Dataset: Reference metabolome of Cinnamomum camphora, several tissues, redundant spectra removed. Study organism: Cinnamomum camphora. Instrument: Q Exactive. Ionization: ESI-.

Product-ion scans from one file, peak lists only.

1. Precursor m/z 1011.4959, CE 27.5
1011.4960 716, 994.4887 229, 993.4854 999, 949.4950 142, 855.4515 135, 843.4529 186,
419.1864 139, 313.1442 154, 271.1339 333, 179.0341 133, 167.0342 251, 165.0184 443,
164.0106 194, 146.0363 232, 137.0234 676, 125.0234 849, 109.0285 129, 83.0125 164

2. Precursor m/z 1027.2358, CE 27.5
594.1552 108, 593.1512 999, 434.0809 43, 433.0774 587, 301.0342 168, 300.0274 716,
286.0439 41, 285.0403 591, 284.0327 438, 271.0248 354, 257.0459 38, 256.0349 41,
255.0297 416, 243.0300 58, 229.0504 68, 227.0346 169, 163.0031 27, 151.0028 58

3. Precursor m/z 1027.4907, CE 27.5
1027.4911 745, 1010.4821 217, 1009.4805 999, 965.4897 167, 859.4499 191, 419.1860 166,
325.1450 121, 313.1445 192, 271.1341 321, 179.0344 124, 174.0314 139, 167.0340 235,
165.0185 415, 164.0107 195, 146.0364 236, 137.0234 659, 125.0234 690, 83.0126 152

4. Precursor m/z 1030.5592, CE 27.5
408.9539 490, 405.1284 400, 317.0204 378, 128.8697 350, 125.0237 749, 116.9276 999,
83.0300 414

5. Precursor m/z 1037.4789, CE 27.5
1037.4786 999, 900.4474 24, 899.4467 128, 537.2712 28, 283.0493 23, 225.0070 259,
206.9964 33, 164.9855 164, 152.9855 68, 148.9904 55, 134.9748 65, 125.0234 38,
122.9747 30, 106.9796 28, 94.9796 136, 80.9639 600, 79.9561 231, 78.9847 43

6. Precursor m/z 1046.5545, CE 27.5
466.8183 815, 209.1181 999, 125.0236 851, 93.9888 754

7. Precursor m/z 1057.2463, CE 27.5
594.1560 79, 593.1508 540, 464.0915 98, 463.0882 999, 302.0389 23, 301.0350 351,
300.0275 701, 285.0395 108, 284.0326 255, 272.0291 32, 271.0248 416, 256.0341 28,
255.0296 358, 243.0295 80, 229.0493 22, 227.0346 99, 178.9979 38, 151.0027 70

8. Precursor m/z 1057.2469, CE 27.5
624.1653 75, 623.1616 458, 434.0807 98, 433.0774 931, 315.0507 242, 314.0431 120,
301.0338 228, 300.0273 999, 299.0197 113, 272.0296 44, 271.0247 537, 255.0296 250,
254.0219 24, 243.0296 127, 227.0341 32, 199.0385 21, 178.9977 23, 151.0027 57

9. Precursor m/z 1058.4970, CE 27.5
996.5041 275, 995.5009 999, 978.4934 231, 977.4902 990, 933.5024 136, 857.4702 83,
839.4589 91, 827.4581 190, 419.1870 86, 313.1448 141, 271.1338 198, 167.0343 160,
165.0185 228, 164.0105 118, 146.0369 124, 137.0234 406, 125.0234 431, 83.0127 84

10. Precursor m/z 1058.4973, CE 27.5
996.5051 273, 995.5014 999, 978.4931 247, 977.4906 926, 933.5002 133, 857.4689 111,
839.4573 116, 827.4601 188, 419.1871 102, 325.1441 95, 313.1446 144, 271.1341 212,
167.0341 155, 165.0185 253, 164.0106 124, 146.0364 124, 137.0235 417, 125.0235 467

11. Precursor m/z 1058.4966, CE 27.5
996.5054 270, 995.5007 932, 978.4949 251, 977.4906 999, 933.5025 136, 839.4626 98,
827.4603 154, 419.1873 110, 325.1451 87, 313.1450 120, 277.2173 130, 271.1336 177,
167.0342 131, 165.0187 233, 164.0107 110, 146.0365 145, 137.0235 404, 125.0234 459

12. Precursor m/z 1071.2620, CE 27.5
624.1651 141, 623.1616 999, 447.0936 85, 316.0545 40, 315.0509 524, 314.0433 256,
300.0273 236, 299.0197 248, 285.0401 56, 284.0326 72, 272.0302 33, 271.0247 301,
257.0454 26, 255.0297 205, 243.0297 173, 227.0345 95, 199.0396 26, 151.0029 27

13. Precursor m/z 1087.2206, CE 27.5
609.1462 118, 478.0708 70, 477.0675 699, 302.0386 64, 301.0352 999, 300.0276 89,
283.0251 28, 273.0404 25, 271.0249 61, 255.0298 73, 245.0452 32, 178.9978 148,
163.0027 43, 151.0028 298, 121.0284 64, 109.0284 40, 107.0127 78, 83.0126 24

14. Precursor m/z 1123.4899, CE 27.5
1123.4900 188, 795.2303 13, 482.2607 82, 481.2571 999, 254.2209 21, 253.2171 424,
246.0460 17, 245.0429 753, 227.0319 35, 171.0056 144, 152.9949 546, 96.9683 34,
78.9577 511

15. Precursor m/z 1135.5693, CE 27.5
1135.5696 709, 1118.5613 239, 1117.5585 999, 1073.5695 183, 997.5366 104, 991.5281 120,
979.5271 107, 967.5283 142, 419.1866 109, 325.1450 94, 313.1447 104, 271.1341 206,
255.2328 124, 167.0341 113, 165.0186 196, 146.0364 162, 137.0234 307, 125.0234 408

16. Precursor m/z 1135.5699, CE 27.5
1135.5701 740, 1118.5621 286, 1117.5587 999, 1073.5684 164, 997.5386 123, 991.5293 102,
979.5297 86, 967.5269 184, 419.1866 110, 313.1449 123, 271.1343 186, 255.2328 128,
167.0341 105, 165.0185 201, 164.0106 90, 146.0364 139, 137.0235 251, 125.0234 394

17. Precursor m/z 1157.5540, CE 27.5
1157.5546 600, 1140.5449 210, 1139.5437 999, 1095.5535 192, 1019.5233 116, 1013.5112 128,
1001.5132 118, 989.5129 178, 419.1864 103, 325.1448 96, 313.1447 129, 271.1342 221,
167.0342 133, 165.0185 207, 164.0108 91, 146.0364 176, 137.0235 313, 125.0235 422

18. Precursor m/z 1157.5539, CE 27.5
1157.5537 619, 1140.5439 186, 1139.5432 999, 1095.5530 207, 1019.5207 96, 1013.5105 116,
1001.5117 108, 989.5119 167, 419.1865 122, 313.1445 120, 277.2172 84, 271.1340 196,
167.0342 117, 165.0184 215, 164.0106 91, 146.0364 168, 137.0234 306, 125.0234 392

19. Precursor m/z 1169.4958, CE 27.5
1169.4944 149, 841.2325 17, 482.2609 73, 481.2572 999, 254.2205 21, 253.2171 420,
246.0468 14, 245.0429 774, 227.0322 37, 171.0056 190, 152.9949 642, 96.9684 40

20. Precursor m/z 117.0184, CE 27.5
117.0184 123, 106.0176 11, 99.0079 79, 74.0317 27, 73.0283 999, 71.0125 19,
59.0126 14

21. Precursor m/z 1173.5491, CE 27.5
1173.5493 702, 1156.5406 215, 1155.5385 999, 1111.5468 161, 1035.5178 118, 1029.5056 104,
1017.5040 105, 1005.5078 170, 419.1866 88, 313.1452 101, 289.1438 84, 271.1339 197,
167.0341 103, 165.0186 195, 164.0107 90, 146.0365 155, 137.0235 275, 125.0234 383

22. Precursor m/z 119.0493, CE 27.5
119.0491 999, 101.9229 19, 93.0334 49, 93.0085 61, 92.0241 54, 92.0130 75,
91.0290 84, 77.0135 53, 73.0281 21, 72.9918 19, 71.0126 29, 70.9184 21,
68.0129 30, 65.9972 143, 65.0132 192, 64.0179 24, 59.0125 39, 50.0024 45

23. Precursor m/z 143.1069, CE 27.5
143.1068 999, 126.0551 95, 125.0233 184, 116.0244 64, 113.0232 67, 99.0439 176,
97.0285 126, 87.0439 169, 87.0075 106, 85.0282 275, 81.0333 249, 73.0282 93,
71.0489 100, 71.0125 443, 69.9957 59, 69.0334 192, 61.9871 121, 59.0124 78

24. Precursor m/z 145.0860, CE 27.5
145.0861 343, 130.0277 16, 119.0241 56, 118.0399 105, 118.0290 27, 101.0597 20,
100.0837 55, 99.0804 999, 97.0647 22, 91.0290 30, 83.0487 21, 81.0446 15,
77.0133 39, 71.0125 14, 65.9971 23, 65.0132 41, 64.0179 16, 50.0022 16

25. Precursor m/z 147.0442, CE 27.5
147.0442 999, 121.0396 102, 120.0434 68, 120.0193 156, 119.0492 245, 106.0400 186,
99.0080 62, 76.0862 61, 75.0076 114, 74.0505 61, 71.0127 124, 65.9973 80,
65.0132 294, 59.0126 190

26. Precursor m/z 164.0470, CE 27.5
164.0470 96, 150.0314 37, 149.0235 22, 147.0441 18, 137.0234 60, 135.0443 14,
123.0441 23, 122.0306 39, 121.0285 999, 120.0526 55, 120.0444 17, 119.0490 18,
109.0281 20, 93.0334 105, 92.9968 28, 87.0075 17, 71.0126 21, 59.0125 17

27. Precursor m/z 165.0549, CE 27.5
165.0549 283, 151.0028 19, 150.0311 33, 148.0476 90, 147.0443 999, 137.0235 63,
122.0366 18, 121.0285 78, 120.0525 30, 119.0492 385, 109.0283 22, 101.0386 26,
97.0396 16, 93.0333 25, 92.9969 21, 72.9919 338, 65.0021 30, 59.0126 17

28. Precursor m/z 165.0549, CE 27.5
165.0549 270, 151.0029 13, 150.0312 16, 148.0477 87, 147.0443 999, 137.0233 20,
121.0286 34, 120.0525 23, 119.0492 395, 103.0543 10, 101.0385 16, 93.0333 13,
91.0543 16, 72.9918 363

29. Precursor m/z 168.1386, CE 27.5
168.1384 60, 125.0235 103, 97.0284 16, 69.0334 10, 59.0318 21, 58.0285 999

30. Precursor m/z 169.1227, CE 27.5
169.1226 999, 151.1119 29, 125.0233 89, 97.0285 11, 83.0129 5, 81.0333 6,
69.0333 8

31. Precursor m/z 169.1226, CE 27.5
169.1226 491, 153.9900 26, 139.0387 25, 126.0269 57, 125.0962 50, 125.0597 45,
125.0235 999, 122.8934 47, 107.0492 33, 97.0283 108, 83.0125 23, 81.0334 33,
71.0125 25, 70.0253 30, 69.0333 87, 68.9969 26, 65.0019 25, 59.0125 55

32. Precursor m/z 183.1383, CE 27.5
183.1384 999, 168.0058 36, 157.0513 50, 156.0559 36, 152.9821 16, 140.0706 19,
139.0751 16, 124.0155 19, 121.0648 30, 111.0440 20, 111.0076 16, 97.0284 15,
83.0490 16, 69.0331 18, 67.0175 15, 65.0132 18, 59.0126 34, 57.0331 18

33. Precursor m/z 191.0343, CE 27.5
191.0350 84, 176.0107 40, 163.0390 11, 147.0442 68, 129.0184 17, 127.0390 23,
122.0317 61, 121.0285 999, 119.0492 20, 111.0441 13, 111.0077 227, 93.0334 37,
87.0075 136, 85.0282 177, 73.0282 13, 71.0126 15, 59.0125 20, 57.0332 17

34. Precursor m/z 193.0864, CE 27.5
193.0866 65, 179.0662 56, 178.0628 655, 178.0276 76, 164.0426 77, 163.0392 999,
161.0446 33, 136.0476 22, 135.0442 355, 134.0364 24, 107.0494 13, 101.0233 30,
99.0075 20, 87.0076 18, 85.0284 19, 73.0282 22, 71.0125 23, 59.0125 13

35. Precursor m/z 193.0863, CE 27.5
193.0866 66, 179.0661 54, 178.0627 579, 178.0268 161, 164.0426 78, 163.0392 999,
161.0447 121, 135.0442 274, 134.0363 67, 125.0233 36, 101.0232 109, 99.0076 75,
97.0284 37, 87.0076 70, 85.0282 83, 73.0282 68, 71.0126 89, 59.0125 49

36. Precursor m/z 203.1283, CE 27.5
203.1283 999, 201.1129 10, 185.1179 9, 176.0457 7, 159.0449 6, 158.1259 34,
157.1225 526, 155.1069 81, 139.1120 6, 134.0352 10, 128.1153 10, 127.1118 139,
125.0963 9, 99.0805 6, 65.9973 6, 59.0125 9

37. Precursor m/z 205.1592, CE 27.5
205.1592 999, 189.1279 14

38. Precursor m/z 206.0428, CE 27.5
206.0428 288, 157.0134 245, 145.0135 576, 144.0057 215, 130.9977 999, 129.0184 182,
113.0234 135, 112.9871 162, 100.9868 97, 99.0077 139, 87.0076 526, 85.0283 107,
75.0076 131, 73.0282 95, 72.9919 409, 71.0126 198, 68.9969 106, 59.0126 327

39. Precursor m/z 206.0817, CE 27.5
206.0816 394, 192.0422 219, 177.0183 209, 165.0741 68, 164.0708 999, 163.0023 37,
149.0232 46, 148.0482 34, 147.0442 380, 135.0441 37, 96.9591 32, 91.0541 62,
75.0076 43, 72.0078 52, 71.0125 34, 70.0285 138, 59.0125 74, 58.0285 390

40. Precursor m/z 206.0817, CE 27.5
206.0818 336, 192.0422 74, 177.0188 57, 165.0743 64, 165.0546 14, 164.0708 999,
163.0391 11, 162.0914 13, 148.0479 23, 147.0442 413, 135.0440 32, 91.0541 56,
75.0075 22, 72.0078 65, 71.0123 15, 70.0285 145, 59.0125 18, 58.0285 375

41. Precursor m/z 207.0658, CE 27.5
207.0658 181, 193.0454 83, 192.0421 999, 178.0220 12, 177.0186 155, 164.0467 27,
149.0234 28, 134.0315 18, 133.0285 337, 105.0334 46, 61.9870 13, 59.0123 10

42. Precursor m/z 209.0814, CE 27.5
209.0814 232, 195.0611 71, 194.0578 909, 193.0496 15, 180.0375 65, 179.0342 999,
152.0428 22, 151.0392 274, 123.0441 50, 121.0285 68, 107.0491 12

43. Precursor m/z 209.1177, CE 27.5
209.1177 999, 194.0582 52, 194.0212 20, 191.1067 16, 179.0343 57, 165.1277 51,
165.0548 19, 163.1120 65, 161.0233 21, 124.0392 18, 122.0310 29, 121.0285 538,
95.0493 22, 83.0490 100, 81.0335 26, 80.0255 26, 61.9870 156, 59.0126 23

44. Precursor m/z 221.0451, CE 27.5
221.0452 141, 207.0250 97, 206.0215 999, 192.0014 62, 190.9980 680, 164.0063 51,
163.0029 871, 135.0079 30, 59.0125 67

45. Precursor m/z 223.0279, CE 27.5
223.0280 999, 208.0372 36, 207.9967 6, 206.9965 52, 193.0137 29, 165.0188 11,
150.9876 6, 150.0087 8, 149.0087 132, 101.0235 8, 93.0001 96, 75.9609 11,
74.9895 163, 73.0281 11, 71.0127 8, 61.9870 12, 59.9660 8, 59.0126 12

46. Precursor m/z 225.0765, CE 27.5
225.0766 452, 211.0564 92, 210.0528 999, 196.0324 72, 195.0293 908, 192.0426 43,
165.0190 39, 153.0185 36, 152.0108 42, 151.0028 124, 139.0030 30, 137.0233 36,
125.0237 44, 123.0076 369, 95.0126 55, 83.0490 165, 81.0335 42, 59.0126 33

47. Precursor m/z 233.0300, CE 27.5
201.1236 42, 173.0443 99, 129.0182 104, 117.0547 59, 113.0235 47, 111.0439 43,
111.0076 100, 104.0341 102, 99.0076 101, 93.0334 136, 87.8847 36, 87.0074 45,
85.0282 65, 83.0126 87, 73.0282 67, 71.0126 366, 59.0126 999, 57.0332 81

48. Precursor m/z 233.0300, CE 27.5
173.0447 211, 143.0340 46, 129.0178 60, 111.0077 70, 93.0335 253, 87.0074 37,
83.0125 39, 73.0278 30, 72.9916 32, 71.0126 236, 67.0175 70, 59.0125 999,
57.0331 32

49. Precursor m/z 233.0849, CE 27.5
233.0849 999, 96.9589 330, 79.9563 12, 69.4908 19

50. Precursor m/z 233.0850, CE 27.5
233.0849 999, 173.0448 30, 96.9589 498, 95.9508 6, 93.0333 26, 79.9562 12,
67.0178 5, 59.0125 100

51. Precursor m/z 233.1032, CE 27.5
233.1031 971, 218.0730 114, 217.0717 999, 215.0556 16, 161.0631 41, 159.0837 23,
150.9879 10, 150.0082 45, 149.0087 735, 136.9721 29, 134.9930 76, 118.9611 11,
93.0002 38, 91.0208 11, 74.9894 70, 59.0125 54

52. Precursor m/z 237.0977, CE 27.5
237.0947 171, 161.0446 308, 159.0290 104, 113.0234 377, 101.0232 943, 99.0075 155,
95.0127 97, 89.0231 147, 87.0074 94, 85.0282 762, 83.0125 283, 75.0074 58,
73.0282 346, 72.9918 85, 71.0126 999, 59.0125 735, 57.0331 91, 55.0174 133

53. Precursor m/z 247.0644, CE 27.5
247.0643 999, 167.1067 9, 149.0964 7, 96.9589 595, 79.9557 16

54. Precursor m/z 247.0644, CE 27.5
247.0643 999, 167.1067 10, 149.0958 5, 122.9744 6, 96.9589 439, 79.9557 15

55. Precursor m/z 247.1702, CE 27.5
247.1702 999, 231.1395 6, 71.0125 5

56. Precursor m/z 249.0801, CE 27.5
249.0801 999, 96.9589 354, 79.9564 13

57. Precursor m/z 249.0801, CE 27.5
249.0801 999, 96.9589 609, 79.9556 16

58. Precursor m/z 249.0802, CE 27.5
249.0801 999, 151.1123 5, 101.0233 8, 98.9630 5, 98.9547 33, 96.9589 387,
85.0284 5, 79.9557 12, 73.0283 5, 71.0770 5, 71.0126 6, 59.0124 6

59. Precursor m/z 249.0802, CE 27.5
249.0801 999, 151.1123 5, 101.0233 8, 98.9630 5, 98.9547 33, 96.9589 387,
85.0284 5, 79.9557 12, 73.0283 5, 71.0770 5, 71.0126 6, 59.0124 6

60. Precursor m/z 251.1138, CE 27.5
251.1131 203, 161.0448 315, 159.0291 100, 119.0342 55, 113.0234 380, 101.0233 878,
99.0076 131, 95.0128 75, 89.0232 203, 87.0077 54, 85.0284 519, 83.0126 181,
73.0283 345, 72.9918 66, 71.0126 999, 59.0126 713, 57.0333 96, 55.0176 94

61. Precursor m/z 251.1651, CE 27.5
251.1656 379, 236.0319 43, 221.0087 49, 208.1779 70, 207.1749 843, 193.0142 29,
161.0445 19, 113.0236 25, 101.0234 55, 96.9590 17, 85.0284 34, 81.0698 25,
73.0283 22, 71.0126 59, 69.0333 26, 59.0125 67, 58.0365 19, 57.0333 999

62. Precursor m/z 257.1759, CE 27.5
257.1756 999, 242.0876 25, 240.1678 36, 239.1650 437, 227.0613 34, 213.1855 13,
213.0917 10, 196.1784 43, 195.1748 503, 125.0234 31, 107.0490 12, 99.0078 10,
96.9589 10, 83.0490 11, 73.0281 28, 61.9870 32, 59.0124 17, 57.0332 11

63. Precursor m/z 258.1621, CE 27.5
258.1624 999, 189.0914 54, 188.0833 10, 175.0755 84, 174.0678 344, 173.0600 32,
171.0807 28, 160.0521 58, 159.0442 69, 157.0650 14, 147.0438 17, 145.0281 15,
136.0469 26, 135.0442 873, 131.0857 35, 107.0491 79

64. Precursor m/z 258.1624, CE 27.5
258.1623 999, 189.0914 60, 175.0754 87, 174.0678 392, 173.0601 40, 171.0808 31,
160.0521 68, 159.0443 77, 157.0650 14, 147.0443 16, 145.0284 16, 136.0469 36,
135.0441 945, 131.0858 28, 107.0491 99

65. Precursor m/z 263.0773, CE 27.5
251.8725 14, 104.1122 14, 73.0285 23, 71.0126 18, 63.8975 12, 60.0161 15,
59.0125 999, 56.9016 12

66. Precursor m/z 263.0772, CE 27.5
232.7837 14, 219.1383 20, 193.1196 15, 134.9401 13, 87.0072 15, 85.0283 21,
71.0125 28, 59.0125 999

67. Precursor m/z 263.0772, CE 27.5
219.1385 53, 204.1147 60, 201.1279 20, 172.1363 14, 163.0753 16, 152.0830 37,
151.0756 33, 139.0754 23, 125.0595 15, 122.0363 17, 59.0125 999

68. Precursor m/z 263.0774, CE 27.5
233.0497 15, 230.2481 19, 119.8835 14, 113.0229 22, 101.0231 39, 99.0079 16,
96.9597 14, 85.0282 18, 73.0282 36, 71.0126 47, 59.0125 999

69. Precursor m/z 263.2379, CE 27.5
263.2379 999, 261.2216 8, 245.2275 11, 109.0649 8, 95.0493 6, 93.0333 33,
92.0999 7, 85.0283 8, 83.0489 17, 59.0124 14, 57.0332 50

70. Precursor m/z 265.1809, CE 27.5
265.1808 999, 221.1908 90, 205.1595 10, 195.1382 8, 163.0395 10, 141.0912 21,
139.0755 9, 123.0805 13, 113.0232 8, 101.0233 13, 96.9589 43, 85.0281 9,
83.0490 9, 78.9577 42, 71.0126 38, 69.0333 8, 59.0125 47, 57.0333 194

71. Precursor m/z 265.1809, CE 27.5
265.1808 999, 221.1907 67, 195.1387 9, 193.1593 15, 139.0761 5, 96.9590 12,
78.9578 8, 71.0125 65, 69.0331 6, 59.0125 20, 57.0332 176

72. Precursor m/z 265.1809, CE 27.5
265.1806 789, 221.0096 16, 178.0636 18, 177.0553 15, 163.0395 24, 135.0447 33,
101.0231 42, 96.9589 184, 89.0232 20, 85.0282 40, 78.9578 21, 73.0283 25,
71.0124 57, 61.9868 15, 59.0125 999, 57.0331 17

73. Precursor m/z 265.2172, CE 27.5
265.2171 999, 247.2057 8, 96.9589 190, 59.0124 13

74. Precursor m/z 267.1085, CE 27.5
267.1100 211, 161.0447 280, 119.0339 147, 113.0234 299, 105.0545 100, 101.0233 595,
99.0077 78, 95.0127 76, 89.0231 325, 87.0077 76, 85.0283 300, 83.0126 89,
73.0282 178, 72.9920 52, 71.0125 780, 59.0126 999, 57.0330 57, 55.0176 74
